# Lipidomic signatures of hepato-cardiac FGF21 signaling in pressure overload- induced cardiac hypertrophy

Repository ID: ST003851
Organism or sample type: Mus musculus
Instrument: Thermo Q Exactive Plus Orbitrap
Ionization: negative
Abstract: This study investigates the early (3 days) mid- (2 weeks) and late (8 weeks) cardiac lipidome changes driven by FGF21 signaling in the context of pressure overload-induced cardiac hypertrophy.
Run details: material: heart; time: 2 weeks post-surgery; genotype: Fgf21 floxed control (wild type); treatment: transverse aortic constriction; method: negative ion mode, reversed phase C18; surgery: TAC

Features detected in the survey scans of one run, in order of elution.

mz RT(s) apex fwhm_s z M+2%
431.016 796 9.8e4 37 - -
529.031 796 9.5e4 170 - -
948.467 796 8.1e4 4 - -
631.041 796 6.9e4 29 2 -
189.007 796 6.5e4 7 - -
159.977 796 2.0e5 26 - -
152.996 796 1.3e5 193 - -
783.629 796 1.1e5 7 - -
860.650 796 1.1e5 7 - -
513.019 796 8.6e4 35 - -
477.038 796 8.6e4 6 - -
866.629 796 8.4e4 6 - -
385.012 796 8.3e4 15 - -
413.026 796 7.8e4 50 - -
463.022 796 7.8e4 20 - -
505.333 796 7.8e4 23 - -
365.025 796 7.8e4 67 - -
855.596 796 7.6e4 17 - -
331.003 796 7.6e4 87 - -
541.051 796 7.6e4 19 - -
804.632 796 7.5e4 5 - -
467.034 796 6.9e4 27 - -
833.632 796 6.6e4 7 - -
234.983 796 6.6e4 29 - -
637.033 796 6.6e4 7 - -
832.587 797 2.8e5 3 1 -
1178.779 797 2.0e5 3 - -
957.637 797 1.3e5 9 1 -
206.942 797 1.2e5 25 - -
667.564 797 1.1e5 3 - -
992.591 797 1.1e5 9 1 -
868.608 797 9.6e4 13 - -
435.028 797 7.1e4 15 - -
445.032 797 6.4e4 83 - -
517.031 797 6.4e4 33 - -
692.545 798 1.6e5 3 - -
1211.752 798 1.2e5 7 - -
569.024 798 9.3e4 45 - -
453.018 798 7.8e4 61 - -
991.591 798 7.3e4 9 - -
